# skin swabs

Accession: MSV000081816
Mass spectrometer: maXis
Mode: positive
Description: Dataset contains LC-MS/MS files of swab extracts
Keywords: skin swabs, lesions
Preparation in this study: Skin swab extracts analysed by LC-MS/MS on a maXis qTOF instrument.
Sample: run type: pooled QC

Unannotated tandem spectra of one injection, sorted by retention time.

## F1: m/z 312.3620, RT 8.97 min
+++ above 50% of base peak: [143.008	179.100	195.133	203.907	310.307]
++ 15-50%: [171.101]

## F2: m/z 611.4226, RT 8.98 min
+++ above 50% of base peak: [550.626	611.424]
++ 15-50%: [98.985	228.114]
+ below 15%: [111.108	209.194	281.051	291.853	370.279	371.081	371.216	497.383	515.001	598.387]

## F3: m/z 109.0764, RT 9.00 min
+++ above 50% of base peak: [109.076]
++ 15-50%: [108.064]

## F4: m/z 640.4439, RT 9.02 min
+++ above 50% of base peak: [640.442]
+ below 15%: [117.089	143.106	228.112	231.195	311.209	313.097	347.278	444.308	583.462	619.640	620.091	637.967	638.482]

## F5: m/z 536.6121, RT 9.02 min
+++ above 50% of base peak: [536.613]
++ 15-50%: [80.948	282.278	534.589]
+ below 15%: [215.095	234.911	274.912	275.812	283.288	284.323	299.301	453.779	477.301	479.367]

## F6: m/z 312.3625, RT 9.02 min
+++ above 50% of base peak: [312.359]
++ 15-50%: [97.042	228.121	310.297]
+ below 15%: [270.119	294.122	296.181	310.080	310.345]

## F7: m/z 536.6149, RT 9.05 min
+++ above 50% of base peak: [282.280	536.613]
++ 15-50%: [299.299	534.599]
+ below 15%: [228.120	247.026	281.290	283.283	284.335	298.342	299.075	379.798	471.898	479.376]

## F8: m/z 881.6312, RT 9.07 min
+++ above 50% of base peak: [881.634]
+ below 15%: [206.143	286.093	337.099	509.859	533.170	560.510	640.460	795.517	822.562	827.124	877.661	877.711	879.678]

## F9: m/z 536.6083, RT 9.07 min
+++ above 50% of base peak: [536.608]
++ 15-50%: [282.279	534.589]
+ below 15%: [98.985	115.089	185.813	228.120	281.293	283.273	299.302	350.124	453.754	480.439	493.337]

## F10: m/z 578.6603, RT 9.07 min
+++ above 50% of base peak: [578.652]
++ 15-50%: [522.590]
+ below 15%: [115.115	228.117	280.262	281.290	283.287	305.023	315.023	323.309	326.373	372.723	436.359	523.591]

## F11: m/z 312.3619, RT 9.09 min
+++ above 50% of base peak: [312.362]
++ 15-50%: [228.116]
+ below 15%: [82.945	196.865	310.314]

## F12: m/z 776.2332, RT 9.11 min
+++ above 50% of base peak: [341.016	371.099	445.118]
++ 15-50%: [223.073	267.000	281.055	299.061	355.069	356.066	359.029	372.102	373.098	429.091	430.088]

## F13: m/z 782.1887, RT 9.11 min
+++ above 50% of base peak: [782.182]
++ 15-50%: [355.064	359.050	362.044	371.107	383.168	410.277	528.998	624.437	640.949	779.201]
+ below 15%: [228.119	282.050	778.570]

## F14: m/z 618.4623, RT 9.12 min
+++ above 50% of base peak: [117.090	173.151	175.133]
++ 15-50%: [99.081	115.113	118.089	174.157	233.174	234.178	291.216	309.227	349.255	407.297	455.998]

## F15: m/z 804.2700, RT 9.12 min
+++ above 50% of base peak: [173.154	231.193]
++ 15-50%: [116.111	156.139	228.119	372.262	391.321	427.303	487.313	603.429	687.542	719.981	801.140	804.261]

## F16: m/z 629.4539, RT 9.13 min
+++ above 50% of base peak: [115.113	173.153]
++ 15-50%: [117.092	231.195	233.173	243.172	249.207	289.233	301.214	311.218	487.317	565.398	627.478]
+ below 15%: [371.242]

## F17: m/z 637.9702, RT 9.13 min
+++ above 50% of base peak: [173.154	637.967]
++ 15-50%: [101.075	101.097	115.116	229.120	233.169	269.185	270.256	272.197	413.277	598.966	621.437	635.544]

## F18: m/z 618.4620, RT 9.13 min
+++ above 50% of base peak: [173.159	175.132]
++ 15-50%: [101.118	115.110	117.092	187.090	234.174	253.116	283.126	407.295	458.002	526.401	558.028	559.516]

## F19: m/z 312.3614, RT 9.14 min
+++ above 50% of base peak: [312.357]
++ 15-50%: [99.068	228.121	229.126	239.223]
+ below 15%: [216.132	253.057	255.087	256.119	310.315]

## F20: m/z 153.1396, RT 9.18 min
+++ above 50% of base peak: [153.139]
++ 15-50%: [124.059]
+ below 15%: [113.032]

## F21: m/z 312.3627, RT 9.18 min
+++ above 50% of base peak: [312.362]
+ below 15%: [100.078	138.906	222.020	224.205	228.121	229.892	251.237	252.155	254.312	268.079	310.317]

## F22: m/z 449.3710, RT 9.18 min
+++ above 50% of base peak: [98.994	141.162	149.016	228.145	233.098	286.069	301.069	301.108	361.055	368.944	413.938	447.283]
++ 15-50%: [389.214	447.378]

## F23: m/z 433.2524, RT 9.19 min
+++ above 50% of base peak: [228.120]
++ 15-50%: [433.254]
+ below 15%: [210.109	228.160	229.118	299.011	320.024	373.267	407.858]

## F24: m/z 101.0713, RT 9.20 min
+++ above 50% of base peak: [101.069]
++ 15-50%: [78.931]

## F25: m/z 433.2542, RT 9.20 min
+++ above 50% of base peak: [228.119]
++ 15-50%: [213.157	230.127	262.059]
+ below 15%: [229.127	230.997	254.146	294.886	307.189	361.080	368.947	380.774	415.388	431.297]

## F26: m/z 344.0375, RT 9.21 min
+++ above 50% of base peak: [228.121]
+ below 15%: [162.129	226.107	283.220	301.859]

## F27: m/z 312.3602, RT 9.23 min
+++ above 50% of base peak: [312.359]
++ 15-50%: [239.084	310.311]
+ below 15%: [228.125	269.315	274.143	297.223]

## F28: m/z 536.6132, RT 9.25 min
+++ above 50% of base peak: [536.610]
++ 15-50%: [282.275]
+ below 15%: [224.199	229.121	253.038	263.872	281.292	298.354	299.299	318.791	471.088	471.791	477.402	534.610]

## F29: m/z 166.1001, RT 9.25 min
+++ above 50% of base peak: [166.099]
+ below 15%: [124.549]

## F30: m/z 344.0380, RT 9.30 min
+++ above 50% of base peak: [228.119]
++ 15-50%: [300.183]
+ below 15%: [166.202	181.159	228.214	228.898	229.127]

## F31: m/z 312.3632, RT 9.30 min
+++ above 50% of base peak: [312.363]
++ 15-50%: [182.087	193.007	228.120	310.310]
+ below 15%: [214.138	267.265	269.085	272.132]

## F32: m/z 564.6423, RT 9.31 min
+++ above 50% of base peak: [564.644]
++ 15-50%: [310.307]
+ below 15%: [189.073	269.144	282.274	311.307	323.014	327.327	331.839	361.196	521.747	522.084	562.411	562.617]

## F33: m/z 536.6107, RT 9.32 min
+++ above 50% of base peak: [536.615]
++ 15-50%: [282.279]
+ below 15%: [80.950	227.190	228.120	274.098	281.286	283.277	298.339	329.731	477.409	491.375	534.390	534.592]

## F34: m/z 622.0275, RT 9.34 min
+++ above 50% of base peak: [622.033]
+ below 15%: [147.045	187.969	192.035	212.926	227.207	229.915	266.994	267.934	317.163	341.961	415.958	531.348	619.430]

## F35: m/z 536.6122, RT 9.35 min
+++ above 50% of base peak: [536.611]
++ 15-50%: [534.606]
+ below 15%: [98.983	228.121	272.262	281.294	282.277	283.276	284.339	298.349	299.309	379.790	471.802	489.799]

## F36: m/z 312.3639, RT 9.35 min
+++ above 50% of base peak: [312.360]
++ 15-50%: [80.949	96.922	111.115	228.120	267.979]
+ below 15%: [152.066	195.135	240.988	245.080	270.067	309.832	310.305	310.341]

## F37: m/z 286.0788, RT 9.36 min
+++ above 50% of base peak: [228.119]
+ below 15%: [226.187	229.130	245.876	261.900	269.151	284.110	284.289	286.076]

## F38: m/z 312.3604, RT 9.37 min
+++ above 50% of base peak: [149.131	181.058	195.063	310.319]
++ 15-50%: [176.066]

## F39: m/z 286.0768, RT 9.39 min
+++ above 50% of base peak: [228.119]
+ below 15%: [80.947	109.068	112.121	217.879	226.103	227.096	228.262	229.129	229.997	238.876	245.889	284.328	286.074]

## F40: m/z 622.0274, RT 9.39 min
+++ above 50% of base peak: [622.028]
+ below 15%: [115.088	262.981	269.997	283.260	285.944	312.042	331.954	333.962	357.117	413.970	477.993	496.835	619.379]

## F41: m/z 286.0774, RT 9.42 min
+++ above 50% of base peak: [228.123]
++ 15-50%: [229.124]
+ below 15%: [176.099	196.208	228.063	228.256	243.910	244.131	261.898	263.887	267.275	284.286	284.321]

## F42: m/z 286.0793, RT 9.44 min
+++ above 50% of base peak: [228.120]
+ below 15%: [82.948	113.054	118.053	187.133	194.875	210.880	214.157	221.149	229.125	233.886	262.888	269.143	284.335]

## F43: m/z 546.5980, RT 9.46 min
+++ above 50% of base peak: [546.595]
++ 15-50%: [228.123	298.346]
+ below 15%: [106.022	256.136	257.216	294.315	296.335	299.352	303.095	344.040	510.949	532.169	544.559]

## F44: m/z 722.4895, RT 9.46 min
+++ above 50% of base peak: [495.269	551.327	663.455	664.451	685.434]
++ 15-50%: [439.213	440.205	496.277	505.346	552.332	607.385	608.389	665.470	722.485]

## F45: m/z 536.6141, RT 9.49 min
+++ above 50% of base peak: [536.611]
++ 15-50%: [534.595]
+ below 15%: [98.985	228.114	282.276	284.326	284.357	298.350	365.176	422.249	453.777	498.179	533.854	534.317]

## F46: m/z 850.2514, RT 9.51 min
+++ above 50% of base peak: [355.067	371.104]
++ 15-50%: [223.062	267.001	281.049	299.057	356.080	372.100	373.104	429.091	431.091	445.117	446.118]
+ below 15%: [850.247]

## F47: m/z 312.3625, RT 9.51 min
+++ above 50% of base peak: [312.358]
++ 15-50%: [228.120	255.123]
+ below 15%: [137.921	229.119	267.219	268.045	272.980	295.057	310.291]

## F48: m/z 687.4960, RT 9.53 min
+++ above 50% of base peak: [117.090	173.155	175.132	214.156	233.171	243.178	301.212	429.282]
++ 15-50%: [115.072	174.156	228.120	255.160	289.235	371.250]

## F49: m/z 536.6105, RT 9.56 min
+++ above 50% of base peak: [536.610]
++ 15-50%: [534.607]
+ below 15%: [205.195	218.855	251.967	274.798	281.289	282.272	283.274	298.344	299.305	300.307	320.789	371.098]

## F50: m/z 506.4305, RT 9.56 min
+++ above 50% of base peak: [183.210]
++ 15-50%: [113.140	127.144	142.171	156.948	164.980	183.185	202.057	287.168	325.104	422.976	464.994	466.997	467.363]

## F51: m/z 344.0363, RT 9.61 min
+++ above 50% of base peak: [228.122]
++ 15-50%: [119.954	228.149]
+ below 15%: [172.959	190.942	209.061	221.055	226.211	242.110]

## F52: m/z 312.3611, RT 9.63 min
+++ above 50% of base peak: [312.363]
+ below 15%: [80.960	228.112	237.216	240.009	293.236	310.311]

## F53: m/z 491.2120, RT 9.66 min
+++ above 50% of base peak: [228.120	286.076]
++ 15-50%: [98.985	109.051	226.798	229.127	272.810	283.842	288.078	346.047	377.213	449.002	450.964	473.331]

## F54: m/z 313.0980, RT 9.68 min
+++ above 50% of base peak: [204.988	228.119	239.015	255.160	270.987]
++ 15-50%: [247.954	291.835]

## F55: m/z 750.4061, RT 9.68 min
+++ above 50% of base peak: [709.377	711.381]
++ 15-50%: [693.343	695.354	710.386	750.403]
+ below 15%: [229.118	237.031	471.151	521.227	591.267	694.344	712.387	713.375]

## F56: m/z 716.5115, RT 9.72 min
+++ above 50% of base peak: [115.111	173.152	233.175	272.199]
++ 15-50%: [176.146	193.143	217.181	228.123	243.174	244.182	251.191	289.231	347.280	713.525]

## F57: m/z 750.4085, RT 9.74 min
+++ above 50% of base peak: [709.381	710.391	711.375]
++ 15-50%: [693.346	750.401]
+ below 15%: [409.230	471.146	472.151	631.426	653.318	694.345	695.341	712.379	747.564]

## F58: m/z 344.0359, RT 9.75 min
+++ above 50% of base peak: [228.123]
++ 15-50%: [216.076]
+ below 15%: [144.115	226.191	261.005	264.800	269.147	342.266]

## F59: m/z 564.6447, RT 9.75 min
+++ above 50% of base peak: [564.642]
+ below 15%: [276.204	283.282	285.949	298.353	299.304	300.317	327.351	330.846	341.275	362.094	525.398	546.527	561.398]

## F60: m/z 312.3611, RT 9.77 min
+++ above 50% of base peak: [312.361]
++ 15-50%: [228.120]
+ below 15%: [138.976	157.017	208.064	213.932	226.107	252.166	272.840	272.975]

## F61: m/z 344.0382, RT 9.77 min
+++ above 50% of base peak: [228.122]
++ 15-50%: [234.038]
+ below 15%: [98.057	219.125	320.908	322.910	342.184	342.274	342.380]

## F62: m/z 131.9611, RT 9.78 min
+++ above 50% of base peak: [121.967]
++ 15-50%: [100.019	103.956	111.018	131.962]

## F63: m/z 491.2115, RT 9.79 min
+++ above 50% of base peak: [228.121	286.077]
++ 15-50%: [244.102	288.080	318.792	451.785]
+ below 15%: [80.949	216.099	218.869	312.201	325.165	379.046	488.209	489.195]

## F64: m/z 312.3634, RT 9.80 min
+++ above 50% of base peak: [312.360]
++ 15-50%: [186.100	228.122	255.129]
+ below 15%: [212.050	237.203	267.827	310.305]

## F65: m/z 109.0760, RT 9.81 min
+++ above 50% of base peak: [109.076]
++ 15-50%: [80.940]

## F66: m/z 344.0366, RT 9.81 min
+++ above 50% of base peak: [228.120]
+ below 15%: [173.052	174.076	214.024	218.000	228.177	230.121	264.046	301.980	311.126]

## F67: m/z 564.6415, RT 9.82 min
+++ above 50% of base peak: [564.642]
++ 15-50%: [228.114	298.344	322.014	562.719]
+ below 15%: [101.070	229.126	246.082	264.853	282.286	286.038	309.321	449.488	562.396]

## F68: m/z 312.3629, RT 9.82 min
+++ above 50% of base peak: [312.362]
++ 15-50%: [228.117]
+ below 15%: [80.949	254.172	257.118	293.238]

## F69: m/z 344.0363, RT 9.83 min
+++ above 50% of base peak: [228.119]
+ below 15%: [80.950	99.045	172.973	215.079	228.153	228.202	229.126	263.251	326.966	330.074	342.270	342.369]

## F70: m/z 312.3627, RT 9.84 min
+++ above 50% of base peak: [312.365]
++ 15-50%: [228.116]
+ below 15%: [100.072	140.076	140.170	156.983	196.864	216.116	235.194	294.241]

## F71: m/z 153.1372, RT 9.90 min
+++ above 50% of base peak: [153.136]
+ below 15%: [111.066	125.106]

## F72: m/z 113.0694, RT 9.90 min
+++ above 50% of base peak: [113.069]
+ below 15%: [111.090]

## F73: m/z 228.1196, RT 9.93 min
+++ above 50% of base peak: [228.119]
+ below 15%: [90.979	141.930	211.130	226.228]

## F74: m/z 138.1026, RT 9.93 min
+++ above 50% of base peak: [138.104]
++ 15-50%: [80.949]

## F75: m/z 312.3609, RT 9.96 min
+++ above 50% of base peak: [312.363]
+ below 15%: [90.978	159.000	171.995	213.983	228.024	239.049	240.881	240.906	253.137	254.025	270.182	298.343	310.305]

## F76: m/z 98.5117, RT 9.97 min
+++ above 50% of base peak: [74.938	78.004	83.998	87.004	88.006]
++ 15-50%: [89.008]

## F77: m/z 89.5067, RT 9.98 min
+++ above 50% of base peak: [87.004]
++ 15-50%: [78.000]
+ below 15%: [78.999	82.996	83.996	86.972	87.979	88.002]

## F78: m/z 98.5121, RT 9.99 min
+++ above 50% of base peak: [87.003	88.006]
++ 15-50%: [77.998	78.999	82.998	89.002	90.008]
+ below 15%: [79.995	83.993	88.931	90.946]

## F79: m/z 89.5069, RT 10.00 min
+++ above 50% of base peak: [87.004]
++ 15-50%: [77.998	88.004]
+ below 15%: [79.000	80.020	82.996	83.996]

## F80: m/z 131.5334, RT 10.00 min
+++ above 50% of base peak: [84.977	90.904	90.982	99.949	102.957	111.023	113.058	113.965	120.963	121.963	124.966]
